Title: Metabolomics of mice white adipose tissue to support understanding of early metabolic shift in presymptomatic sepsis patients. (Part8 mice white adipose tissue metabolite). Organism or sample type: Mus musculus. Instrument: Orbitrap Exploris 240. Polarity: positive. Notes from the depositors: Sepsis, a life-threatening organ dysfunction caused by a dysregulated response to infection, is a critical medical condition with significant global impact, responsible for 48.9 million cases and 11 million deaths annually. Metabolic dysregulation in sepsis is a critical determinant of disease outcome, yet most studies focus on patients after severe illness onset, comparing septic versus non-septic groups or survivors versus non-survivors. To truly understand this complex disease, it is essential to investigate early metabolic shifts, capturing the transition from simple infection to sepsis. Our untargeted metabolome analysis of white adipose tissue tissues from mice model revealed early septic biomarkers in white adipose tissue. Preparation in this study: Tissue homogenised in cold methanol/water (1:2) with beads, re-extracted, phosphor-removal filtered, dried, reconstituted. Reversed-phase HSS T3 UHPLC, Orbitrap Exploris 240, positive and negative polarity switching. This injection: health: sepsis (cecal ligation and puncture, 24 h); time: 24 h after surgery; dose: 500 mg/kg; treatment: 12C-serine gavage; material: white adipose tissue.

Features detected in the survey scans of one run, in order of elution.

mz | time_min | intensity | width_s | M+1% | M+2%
177.112 | 9.74 | 1.9e5 | 5 | - | -
71.049 | 9.74 | 1.2e5 | 5 | - | -
327.078 | 9.74 | 9.5e4 | 80 | - | -
153.127 | 9.74 | 9.4e4 | 8 | - | -
297.279 | 9.74 | 8.9e4 | 18 | - | -
415.211 | 9.74 | 8.6e4 | 13 | - | -
495.224 | 9.74 | 8.4e4 | 9 | - | -
354.270 | 9.74 | 8.2e4 | 53 | - | -
253.180 | 9.74 | 8.2e4 | 36 | - | -
532.710 | 9.74 | 7.9e4 | 12 | - | -
323.916 | 9.74 | 7.6e4 | 6 | - | -
614.484 | 9.74 | 5.9e4 | 6 | - | -
584.358 | 9.75 | 5.5e5 | 9 | 52 | -
540.332 | 9.75 | 4.2e5 | 9 | - | -
394.329 | 9.75 | 2.1e5 | 3 | - | -
391.315 | 9.75 | 1.3e5 | 3 | - | -
150.027 | 9.75 | 9.5e4 | 68 | - | -
215.164 | 9.75 | 7.9e4 | 9 | - | -
624.236 | 9.75 | 7.7e4 | 5 | - | -
261.242 | 9.75 | 6.7e4 | 5 | - | -
449.318 | 9.77 | 2.8e5 | 4 | - | -
87.084 | 9.77 | 2.3e5 | 10 | - | -
115.039 | 9.77 | 1.3e5 | 7 | - | -
70.073 | 9.77 | 1.3e5 | 15 | - | -
196.126 | 9.77 | 6.5e4 | 8 | - | -
237.221 | 9.78 | 9.8e4 | 12 | - | -
477.803 | 9.78 | 8.4e4 | 5 | - | -
249.206 | 9.78 | 7.1e4 | 14 | - | -
343.295 | 9.79 | 2.3e5 | 4 | - | -
380.337 | 9.79 | 6.3e4 | 9 | - | -
267.194 | 9.80 | 1.5e5 | 8 | - | -
233.175 | 9.80 | 6.2e4 | 9 | - | -
291.195 | 9.81 | 8.5e4 | 49 | - | -
526.431 | 9.81 | 7.3e4 | 8 | - | -
135.102 | 9.81 | 6.3e4 | 3 | - | -
227.201 | 9.82 | 3.1e5 | 5 | - | -
406.121 | 9.82 | 2.4e5 | 4 | - | -
244.227 | 9.82 | 1.1e5 | 11 | - | -
528.768 | 9.82 | 8.3e4 | 61 | - | -
579.361 | 9.82 | 7.4e4 | 4 | - | -
